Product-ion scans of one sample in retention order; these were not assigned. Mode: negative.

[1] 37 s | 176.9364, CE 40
Ion at 78.9592, int. 100
Ion at 158.9259, int. 21
Ion at 176.9365, int. 14

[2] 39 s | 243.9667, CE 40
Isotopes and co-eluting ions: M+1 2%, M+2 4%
Ion at 124.0078, int. 100
Ion at 79.9576, int. 10
Ion at 96.9699, int. 5

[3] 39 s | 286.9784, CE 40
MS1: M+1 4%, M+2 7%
Ion at 124.0078, int. 100
Ion at 79.9575, int. 12

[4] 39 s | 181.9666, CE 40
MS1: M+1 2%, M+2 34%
Ion at 124.0078, int. 100
Ion at 79.9576, int. 9

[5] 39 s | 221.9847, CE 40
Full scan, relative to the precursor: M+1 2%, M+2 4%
Ion at 124.0078, int. 100
Ion at 154.0128, int. 10
Ion at 79.9574, int. 9

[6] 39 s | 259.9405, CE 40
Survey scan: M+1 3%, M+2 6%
Ion at 124.0078, int. 100
Ion at 79.9575, int. 12
Ion at 96.9699, int. 7
Ion at 78.9592, int. 5

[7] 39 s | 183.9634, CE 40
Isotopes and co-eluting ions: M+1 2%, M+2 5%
Ion at 124.0078, int. 100
Ion at 126.0036, int. 14
Ion at 79.9575, int. 9

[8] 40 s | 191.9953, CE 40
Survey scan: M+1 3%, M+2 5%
Ion at 124.0078, int. 100
Ion at 79.9575, int. 12

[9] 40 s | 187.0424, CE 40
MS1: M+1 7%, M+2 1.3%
Ion at 187.0425, int. 100
Ion at 115.0212, int. 66
Ion at 71.0140, int. 3

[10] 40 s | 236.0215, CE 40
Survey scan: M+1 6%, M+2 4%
Ion at 124.0078, int. 100
Ion at 79.9575, int. 10

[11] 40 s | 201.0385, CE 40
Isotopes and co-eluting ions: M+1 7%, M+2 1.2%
Ion at 89.0247, int. 100

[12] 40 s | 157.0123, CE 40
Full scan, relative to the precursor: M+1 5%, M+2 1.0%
Ion at 89.0247, int. 100

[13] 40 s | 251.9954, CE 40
Ion at 124.0078, int. 100
Ion at 79.9575, int. 25
Ion at 80.9654, int. 11
Ion at 136.0079, int. 5
Ion at 164.0392, int. 4
Ion at 150.0235, int. 4

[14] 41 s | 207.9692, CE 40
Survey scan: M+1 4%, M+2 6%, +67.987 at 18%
Ion at 124.0077, int. 100
Ion at 79.9575, int. 15
Ion at 96.9699, int. 7
Ion at 78.9592, int. 4

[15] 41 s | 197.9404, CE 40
Ion at 88.0406, int. 100
Ion at 130.0626, int. 20

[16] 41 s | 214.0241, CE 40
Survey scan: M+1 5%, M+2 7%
Ion at 88.0406, int. 100
Ion at 130.0626, int. 19

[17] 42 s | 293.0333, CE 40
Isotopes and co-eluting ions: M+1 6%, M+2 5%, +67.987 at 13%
Ion at 124.0078, int. 100
Ion at 88.0406, int. 13
Ion at 79.9575, int. 11

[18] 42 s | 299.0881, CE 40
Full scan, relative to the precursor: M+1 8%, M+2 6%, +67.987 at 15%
Ion at 88.0406, int. 100
Ion at 130.0626, int. 38

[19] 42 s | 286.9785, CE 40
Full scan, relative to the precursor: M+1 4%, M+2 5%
Ion at 124.0078, int. 100
Ion at 79.9576, int. 13
Ion at 202.9134, int. 5

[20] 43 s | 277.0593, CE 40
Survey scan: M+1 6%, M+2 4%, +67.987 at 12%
Ion at 124.0078, int. 100
Ion at 79.9575, int. 10
Ion at 88.0406, int. 7

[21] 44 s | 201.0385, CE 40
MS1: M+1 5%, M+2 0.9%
Ion at 89.0247, int. 100

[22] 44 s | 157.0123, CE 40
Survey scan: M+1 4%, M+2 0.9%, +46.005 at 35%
Ion at 89.0247, int. 100

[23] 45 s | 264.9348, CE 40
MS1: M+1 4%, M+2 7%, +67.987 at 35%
Ion at 112.9860, int. 100
Ion at 124.0077, int. 5
Ion at 96.9699, int. 5

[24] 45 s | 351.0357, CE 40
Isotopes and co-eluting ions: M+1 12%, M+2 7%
Ion at 135.0317, int. 100
Ion at 267.0739, int. 90
Ion at 112.9860, int. 10

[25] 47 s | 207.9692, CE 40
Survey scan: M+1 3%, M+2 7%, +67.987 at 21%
Ion at 124.0078, int. 100
Ion at 79.9575, int. 15

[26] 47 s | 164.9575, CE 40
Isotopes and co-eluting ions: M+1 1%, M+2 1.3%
Ion at 96.9699, int. 100
Ion at 78.9592, int. 43

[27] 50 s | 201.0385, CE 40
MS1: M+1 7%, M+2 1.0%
Ion at 89.0246, int. 100

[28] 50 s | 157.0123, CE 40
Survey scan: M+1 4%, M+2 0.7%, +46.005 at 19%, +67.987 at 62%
Ion at 89.0247, int. 100

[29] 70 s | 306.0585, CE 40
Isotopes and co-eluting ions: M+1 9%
Ion at 61.9884, int. 100
Ion at 90.0896, int. 5
Ion at 287.4065, int. 5
Ion at 144.7780, int. 5
Ion at 213.2197, int. 5
Ion at 125.3663, int. 5
Ion at 154.3044, int. 4

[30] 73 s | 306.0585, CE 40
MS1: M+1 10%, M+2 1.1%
Ion at 61.9884, int. 100

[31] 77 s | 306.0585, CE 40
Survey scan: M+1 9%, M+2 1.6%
Ion at 61.9884, int. 100
Ion at 204.0340, int. 7
Ion at 81.0412, int. 5

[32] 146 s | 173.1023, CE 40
Ion at 154.9479, int. 100
Ion at 156.0759, int. 25
Ion at 173.1024, int. 16
Ion at 79.9576, int. 11
Ion at 74.0160, int. 9
Ion at 106.9812, int. 6
Ion at 76.9702, int. 6
Ion at 155.9474, int. 5
Ion at 80.9653, int. 4

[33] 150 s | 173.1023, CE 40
Ion at 154.9479, int. 100
Ion at 156.0760, int. 24
Ion at 173.1024, int. 16
Ion at 79.9575, int. 9
Ion at 74.0159, int. 9
Ion at 106.9812, int. 6
Ion at 155.9475, int. 4
Ion at 76.9702, int. 4

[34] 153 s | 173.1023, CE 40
Ion at 154.9479, int. 100
Ion at 156.0759, int. 26
Ion at 173.1025, int. 18
Ion at 74.0160, int. 9
Ion at 155.9474, int. 5

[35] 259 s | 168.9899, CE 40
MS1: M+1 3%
Ion at 168.9899, int. 100
Ion at 106.9123, int. 79
Ion at 122.8949, int. 37
Ion at 78.9139, int. 18

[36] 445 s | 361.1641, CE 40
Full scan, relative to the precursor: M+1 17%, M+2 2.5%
Ion at 221.1552, int. 100
Ion at 236.1059, int. 93
Ion at 293.1764, int. 45
Ion at 220.1473, int. 36
Ion at 361.1643, int. 17
Ion at 71.0140, int. 10
Ion at 192.1161, int. 7

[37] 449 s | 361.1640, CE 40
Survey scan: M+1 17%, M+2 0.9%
Ion at 236.1059, int. 100
Ion at 221.1552, int. 98
Ion at 293.1764, int. 45
Ion at 220.1473, int. 34
Ion at 361.1643, int. 17
Ion at 71.0140, int. 9
Ion at 192.1160, int. 7

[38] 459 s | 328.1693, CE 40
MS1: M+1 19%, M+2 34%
Ion at 328.1696, int. 100
Ion at 75.0152, int. 72
Ion at 249.7392, int. 71
Ion at 54.0755, int. 59
Ion at 52.0681, int. 57

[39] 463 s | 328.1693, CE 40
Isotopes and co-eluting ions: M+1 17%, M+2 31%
Ion at 303.7997, int. 100
Ion at 307.1761, int. 84
Ion at 106.1344, int. 83
Ion at 319.6924, int. 80
Ion at 86.0830, int. 78
Ion at 234.7893, int. 77
Ion at 240.2706, int. 72
Ion at 182.0950, int. 68

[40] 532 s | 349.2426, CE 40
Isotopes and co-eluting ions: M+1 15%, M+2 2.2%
Ion at 272.8025, int. 100
Ion at 131.8266, int. 94
Ion at 165.1229, int. 94
Ion at 189.8314, int. 90
Ion at 183.8644, int. 87

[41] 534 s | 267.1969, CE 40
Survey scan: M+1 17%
Ion at 59.0139, int. 100
Ion at 267.1970, int. 53
Ion at 98.9562, int. 17
Ion at 98.9646, int. 5

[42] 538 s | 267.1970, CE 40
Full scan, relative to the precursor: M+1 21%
Ion at 59.0139, int. 100
Ion at 98.9562, int. 81
Ion at 267.1968, int. 58
Ion at 98.9645, int. 20
Ion at 96.9604, int. 14
Ion at 208.9803, int. 14
Ion at 157.8601, int. 13
Ion at 98.1233, int. 10
Ion at 238.1894, int. 10
Ion at 102.9567, int. 10
Ion at 96.9273, int. 9

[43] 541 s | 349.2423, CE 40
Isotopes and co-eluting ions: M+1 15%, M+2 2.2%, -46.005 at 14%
Ion at 172.8895, int. 100
Ion at 200.1762, int. 96
Ion at 147.8287, int. 93
Ion at 66.0776, int. 88
Ion at 68.8988, int. 87
Ion at 51.0258, int. 77

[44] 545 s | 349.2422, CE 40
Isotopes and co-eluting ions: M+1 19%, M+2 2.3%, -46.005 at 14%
Ion at 208.9766, int. 100
Ion at 303.7921, int. 89
Ion at 124.0122, int. 80
Ion at 311.0234, int. 73
Ion at 343.2552, int. 73
Ion at 154.1973, int. 72
Ion at 177.1550, int. 70

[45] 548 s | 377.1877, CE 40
Ion at 377.1873, int. 100
Ion at 319.2289, int. 31
Ion at 303.7979, int. 15
Ion at 179.1083, int. 15
Ion at 188.9505, int. 12
Ion at 155.9608, int. 10
Ion at 59.0140, int. 10
Ion at 159.8589, int. 10
Ion at 99.9263, int. 9
Ion at 160.9919, int. 9
Ion at 164.1629, int. 9
Ion at 331.2678, int. 9
Ion at 367.4238, int. 8
Ion at 71.9044, int. 8

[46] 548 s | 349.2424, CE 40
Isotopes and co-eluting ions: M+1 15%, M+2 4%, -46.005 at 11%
Ion at 208.9775, int. 100
Ion at 285.7277, int. 98
Ion at 77.8989, int. 90
Ion at 113.0032, int. 86
Ion at 198.1262, int. 86
Ion at 97.9345, int. 84
Ion at 224.0065, int. 84
Ion at 99.9014, int. 83
Ion at 87.9608, int. 80
Ion at 71.9143, int. 78

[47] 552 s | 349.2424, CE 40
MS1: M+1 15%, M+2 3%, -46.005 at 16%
Ion at 303.8006, int. 100
Ion at 208.9741, int. 64
Ion at 189.0206, int. 62
Ion at 64.9813, int. 51

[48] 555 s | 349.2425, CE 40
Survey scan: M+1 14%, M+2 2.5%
Ion at 303.7997, int. 100
Ion at 208.9773, int. 91
Ion at 157.1120, int. 57
Ion at 85.0537, int. 56
Ion at 268.1621, int. 53
Ion at 185.0758, int. 50
Ion at 51.9784, int. 50

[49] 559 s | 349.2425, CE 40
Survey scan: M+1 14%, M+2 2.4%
Ion at 303.8104, int. 100
Ion at 98.0246, int. 71
Ion at 66.0929, int. 67
Ion at 95.0169, int. 65
Ion at 75.9089, int. 64
Ion at 251.0678, int. 62
Ion at 63.0092, int. 52

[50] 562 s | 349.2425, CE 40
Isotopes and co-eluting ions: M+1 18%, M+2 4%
Ion at 303.7932, int. 100
Ion at 208.9795, int. 63
Ion at 308.7014, int. 55
Ion at 311.1819, int. 53
Ion at 234.0343, int. 50
Ion at 330.2314, int. 49
Ion at 171.1510, int. 48

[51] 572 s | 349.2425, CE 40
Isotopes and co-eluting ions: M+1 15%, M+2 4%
Ion at 235.9774, int. 100
Ion at 93.0349, int. 84
Ion at 94.0544, int. 84
Ion at 149.9853, int. 84

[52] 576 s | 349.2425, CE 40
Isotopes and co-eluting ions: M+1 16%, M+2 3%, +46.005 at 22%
Ion at 331.2655, int. 100
Ion at 303.7996, int. 61
Ion at 208.9766, int. 35

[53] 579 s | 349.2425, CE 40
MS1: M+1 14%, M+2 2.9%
Ion at 88.0406, int. 100
Ion at 79.9574, int. 69
Ion at 303.7971, int. 67
Ion at 208.9778, int. 46
Ion at 227.1371, int. 40
Ion at 291.7938, int. 34
Ion at 147.0056, int. 33
Ion at 59.0175, int. 32
Ion at 86.9186, int. 32
Ion at 97.9028, int. 31
Ion at 192.8537, int. 31
Ion at 75.0940, int. 30
Ion at 167.0216, int. 29
Ion at 81.8884, int. 29

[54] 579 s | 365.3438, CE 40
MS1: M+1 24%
Ion at 365.3433, int. 100
Ion at 303.7976, int. 2
Ion at 208.9800, int. 1
Ion at 81.9532, int. 1
Ion at 268.7264, int. 1
Ion at 254.0159, int. 1
Ion at 145.1906, int. 1
Ion at 75.0869, int. 1

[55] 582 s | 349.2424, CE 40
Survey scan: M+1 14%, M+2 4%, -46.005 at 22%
Ion at 303.8068, int. 100
Ion at 175.0351, int. 58
Ion at 162.9254, int. 53
Ion at 83.0774, int. 51
Ion at 52.9104, int. 47
Ion at 303.8295, int. 46
Ion at 203.0055, int. 45
Ion at 116.0240, int. 44

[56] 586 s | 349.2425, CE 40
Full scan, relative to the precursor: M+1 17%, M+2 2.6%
Ion at 208.9790, int. 100
Ion at 303.8040, int. 58
Ion at 101.1111, int. 58
Ion at 60.0551, int. 54
Ion at 274.3426, int. 54
Ion at 329.8369, int. 52
Ion at 62.9536, int. 51
Ion at 119.9006, int. 51
Ion at 194.2104, int. 50
Ion at 342.1484, int. 48
Ion at 80.9911, int. 47
Ion at 309.1221, int. 45
Ion at 79.0028, int. 42

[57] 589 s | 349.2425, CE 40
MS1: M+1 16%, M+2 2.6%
Ion at 349.2417, int. 100
Ion at 303.7970, int. 88
Ion at 208.9785, int. 71
Ion at 159.8084, int. 47
Ion at 275.2055, int. 43

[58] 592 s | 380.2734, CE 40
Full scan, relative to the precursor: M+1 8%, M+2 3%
Ion at 363.2034, int. 100
Ion at 303.7981, int. 63
Ion at 208.9755, int. 49
Ion at 311.9453, int. 42
Ion at 190.9596, int. 39
Ion at 201.1305, int. 37
Ion at 342.8541, int. 35
Ion at 190.7906, int. 35
Ion at 366.9669, int. 34
Ion at 298.8524, int. 34
Ion at 83.9821, int. 30

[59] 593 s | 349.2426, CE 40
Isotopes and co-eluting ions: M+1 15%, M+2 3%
Ion at 208.9767, int. 100
Ion at 140.1820, int. 53
Ion at 215.1449, int. 52
Ion at 327.9003, int. 52
Ion at 197.8711, int. 52
Ion at 125.1459, int. 51
Ion at 215.9687, int. 49

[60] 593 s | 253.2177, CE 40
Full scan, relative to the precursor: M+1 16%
Ion at 253.2178, int. 100
Ion at 253.1869, int. 1

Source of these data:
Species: Homo sapiens
Instrument: Thermo Q Exactive HF-X Orbitrap
Sample: treatment: untreated control; material: monocytes (cultured cells); method: reversed phase C18, negative mode; sample source: Cultured cells; chromatography: Reversed phase; ACQUITY UPLC BEH C18 (100 x 2.1mm,1.7um)
Data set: Lactate activates trained immunity by fueling the tricarboxylic acid cycle and regulating histone lactylation
